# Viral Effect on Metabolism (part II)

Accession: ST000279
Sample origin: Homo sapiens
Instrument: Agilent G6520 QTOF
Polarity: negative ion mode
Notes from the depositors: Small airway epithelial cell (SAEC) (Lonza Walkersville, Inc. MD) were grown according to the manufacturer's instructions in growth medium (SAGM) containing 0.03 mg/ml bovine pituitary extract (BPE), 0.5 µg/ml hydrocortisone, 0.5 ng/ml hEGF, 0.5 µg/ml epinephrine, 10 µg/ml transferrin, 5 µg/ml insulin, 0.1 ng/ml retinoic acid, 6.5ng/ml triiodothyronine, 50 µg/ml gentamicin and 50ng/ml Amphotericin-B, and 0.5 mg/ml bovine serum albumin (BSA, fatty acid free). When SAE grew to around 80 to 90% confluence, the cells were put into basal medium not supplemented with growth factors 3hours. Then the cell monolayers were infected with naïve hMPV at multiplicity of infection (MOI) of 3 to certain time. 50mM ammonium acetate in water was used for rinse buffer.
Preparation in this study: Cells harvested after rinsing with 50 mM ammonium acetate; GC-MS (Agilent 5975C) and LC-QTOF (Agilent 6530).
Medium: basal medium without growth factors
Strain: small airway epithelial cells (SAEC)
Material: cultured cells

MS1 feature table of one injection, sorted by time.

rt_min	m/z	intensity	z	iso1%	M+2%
27.06	418.253	2.3e3	-	-	-
27.06	352.095	1.4e3	-	-	-
27.06	401.290	1.3e3	-	-	-
27.06	337.226	1.3e3	-	-	-
27.06	363.219	1.2e3	-	-	-
27.07	414.254	3.9e3	-	-	-
27.07	565.325	3.0e3	-	-	-
27.07	488.295	1.5e3	-	-	-
27.07	580.963	1.4e3	-	-	-
27.07	513.282	1.3e3	-	-	-
27.07	228.205	1.3e3	-	-	-
27.09	311.169	3.3e3	-	-	-
27.09	297.154	2.6e3	-	-	-
27.09	462.290	1.9e3	-	-	-
27.09	297.202	1.6e3	-	-	-
27.09	495.276	1.5e3	-	-	-
27.09	278.155	1.4e3	-	-	-
27.09	505.284	1.3e3	-	-	-
27.11	325.186	3.4e3	1	26	-
27.11	269.249	2.1e3	-	-	-
27.11	339.031	1.8e3	-	-	-
27.14	339.199	1.7e3	-	-	-
27.14	341.024	1.3e3	-	-	-
27.16	263.042	1.8e3	-	-	-
27.16	377.193	1.6e3	-	-	-
27.16	429.267	1.4e3	-	-	-
27.16	500.658	1.3e3	-	-	-
27.17	383.122	2.0e3	-	-	-
27.17	419.264	1.9e3	-	-	-
27.17	117.000	1.8e3	-	-	-
27.17	460.301	1.8e3	-	-	-
27.19	420.260	1.7e3	-	-	-
27.19	757.430	1.4e3	-	-	-
27.19	469.255	1.3e3	-	-	-
27.21	254.023	2.5e3	-	-	-
27.21	419.272	2.4e3	-	-	-
27.21	318.148	2.1e3	-	-	-
27.21	369.105	2.0e3	-	-	-
27.21	269.245	1.6e3	-	-	-
27.21	430.247	1.6e3	-	-	-
27.21	157.032	1.2e3	-	-	-
27.22	171.104	1.9e3	-	-	-
27.22	471.273	1.6e3	-	-	-
27.22	134.975	1.5e3	-	-	-
27.22	584.335	1.3e3	-	-	-
27.22	472.252	1.2e3	-	-	-
27.24	327.018	1.7e3	-	-	-
27.24	361.189	1.5e3	-	-	-
27.26	196.996	4.1e3	-	-	-
27.26	483.270	1.6e3	-	-	-
27.27	457.284	1.7e3	-	-	-
27.27	337.232	1.5e3	-	-	-
27.27	563.353	1.5e3	-	-	-
27.27	491.294	1.5e3	-	-	-
27.27	464.294	1.2e3	-	-	-
27.29	489.296	2.6e3	-	-	-
27.29	470.256	2.4e3	-	-	-
27.31	474.280	2.1e3	-	-	-
27.31	446.274	1.7e3	-	-	-
27.31	341.032	1.5e3	-	-	-
27.31	235.110	1.4e3	-	-	-
27.31	145.035	1.3e3	-	-	-
27.31	289.123	1.2e3	-	-	-
27.32	436.275	1.4e3	-	-	-
27.32	515.289	1.4e3	-	-	-
27.32	499.281	1.4e3	-	-	-
27.34	334.146	1.9e3	-	-	-
27.34	297.207	1.3e3	-	-	-
27.36	210.974	1.4e3	-	-	-
27.39	262.076	2.8e3	-	-	-
27.39	248.059	1.3e3	-	-	-
27.41	291.103	2.9e3	-	-	-
27.41	277.058	1.4e3	-	-	-
27.42	490.304	1.6e3	-	-	-
27.42	462.281	1.6e3	-	-	-
27.44	603.347	1.4e3	-	-	-
27.44	235.113	1.3e3	-	-	-
27.46	488.288	1.4e3	-	-	-
27.46	173.078	1.3e3	-	-	-
27.47	538.326	1.2e3	-	-	-
27.49	271.080	3.5e3	-	-	-
27.49	462.287	1.7e3	-	-	-
27.51	225.078	2.4e3	-	-	-
27.51	287.100	1.3e3	-	-	-
27.52	327.015	2.2e3	-	-	-
27.54	210.922	1.8e3	-	-	-
27.56	621.355	1.3e3	-	-	-
27.56	350.112	1.2e3	-	-	-
27.57	195.037	1.9e3	-	-	-
27.57	419.256	1.5e3	-	-	-
27.59	341.033	1.6e3	-	-	-
27.59	237.093	1.5e3	-	-	-
27.61	248.053	1.5e3	-	-	-
27.61	377.190	1.4e3	-	-	-
27.62	178.986	1.8e3	-	-	-
27.64	263.042	2.1e3	-	-	-
27.64	420.247	1.5e3	-	-	-
27.64	176.930	1.3e3	-	-	-
27.66	345.003	2.7e3	-	-	-
27.66	474.280	1.6e3	-	-	-
27.67	420.252	1.5e3	-	-	-
27.67	406.246	1.3e3	-	-	-
27.69	344.997	2.3e3	-	-	-
27.69	443.092	1.2e3	-	-	-
27.71	276.223	1.6e3	-	-	-
27.71	423.096	1.3e3	-	-	-
27.72	261.060	1.4e3	-	-	-
27.74	445.284	1.3e3	-	-	-
27.74	272.034	1.3e3	-	-	-
27.76	180.994	2.7e3	-	-	-
27.76	248.055	1.5e3	-	-	-
27.76	445.279	1.3e3	-	-	-
27.81	487.285	1.5e3	-	-	-
27.81	318.260	1.3e3	-	-	-
27.82	430.249	1.7e3	-	-	-
27.84	341.031	1.7e3	-	-	-
27.84	397.139	1.7e3	-	-	-
27.86	583.344	1.6e3	-	-	-
27.86	277.057	1.4e3	-	-	-
27.87	191.021	2.9e3	-	-	-
27.87	419.264	1.4e3	-	-	-
27.87	221.031	1.2e3	-	-	-
27.89	194.935	2.4e3	-	-	-
27.92	269.248	1.4e3	-	-	-
27.92	183.009	1.2e3	-	-	-
27.94	261.060	1.3e3	-	-	-
27.96	195.039	1.8e3	-	-	-
27.96	286.913	1.6e3	-	-	-
27.96	341.027	1.5e3	-	-	-
27.96	356.995	1.5e3	-	-	-
27.96	419.256	1.4e3	-	-	-
27.97	365.239	1.7e3	-	-	-
27.99	208.937	1.5e3	-	-	-
28.01	235.045	1.4e3	-	-	-
28.04	261.127	2.0e3	-	-	-
28.04	388.134	1.5e3	-	-	-
28.06	463.295	2.4e3	-	-	-
28.06	307.016	1.9e3	-	-	-
28.06	487.281	1.4e3	-	-	-
28.07	609.361	2.0e3	-	-	-
28.09	435.281	2.6e3	-	-	-
28.09	609.357	2.1e3	-	-	-
28.09	210.921	1.5e3	-	-	-
28.11	369.103	2.0e3	-	-	-
28.12	462.286	1.3e3	-	-	-
28.14	352.037	1.3e3	-	-	-
28.16	417.272	1.5e3	-	-	-
28.19	263.042	2.4e3	-	-	-
28.19	345.089	2.4e3	-	-	-
28.19	211.066	2.2e3	-	-	-
28.19	237.090	1.6e3	-	-	-
28.19	276.050	1.3e3	-	-	-
28.22	195.036	1.9e3	-	-	-
28.24	463.289	1.9e3	-	-	-
28.26	310.901	1.3e3	-	-	-
28.27	417.267	1.7e3	-	-	-
28.29	178.047	1.3e3	-	-	-
28.31	248.049	1.5e3	-	-	-
28.31	462.279	1.5e3	-	-	-
28.31	487.286	1.3e3	-	-	-
28.32	446.273	1.3e3	-	-	-
28.34	489.292	1.4e3	-	-	-
28.37	461.291	2.8e3	-	-	-
28.37	254.075	1.3e3	-	-	-
28.39	476.316	1.4e3	-	-	-
28.41	289.120	1.3e3	-	-	-
28.42	276.049	1.5e3	-	-	-
28.44	475.299	2.0e3	-	-	-
28.44	195.036	1.7e3	-	-	-
28.46	194.984	1.5e3	-	-	-
28.46	309.011	1.2e3	-	-	-
28.47	286.912	1.7e3	-	-	-
28.47	269.045	1.3e3	-	-	-
28.49	474.281	1.3e3	-	-	-
28.51	489.292	1.4e3	-	-	-
28.59	388.137	1.4e3	-	-	-
28.61	334.146	1.4e3	-	-	-
28.61	261.130	1.4e3	-	-	-
28.62	210.922	1.7e3	-	-	-
28.62	463.285	1.6e3	-	-	-
28.62	277.059	1.4e3	-	-	-
28.62	176.930	1.2e3	-	-	-
28.64	365.233	1.6e3	-	-	-
28.66	369.101	1.8e3	-	-	-
28.66	178.985	1.6e3	-	-	-
28.67	248.053	1.6e3	-	-	-
28.67	254.075	1.4e3	-	-	-
28.67	237.091	1.4e3	-	-	-
28.69	263.103	1.8e3	-	-	-
28.71	235.047	1.3e3	-	-	-
28.72	341.027	1.7e3	-	-	-
28.74	423.098	1.3e3	-	-	-
28.74	446.275	1.3e3	-	-	-
28.77	208.935	1.9e3	-	-	-
28.79	263.041	2.8e3	-	-	-
28.81	237.093	1.6e3	-	-	-
28.82	463.291	2.0e3	-	-	-
28.82	287.046	1.5e3	-	-	-
28.84	287.101	1.4e3	-	-	-
28.84	352.093	1.3e3	-	-	-
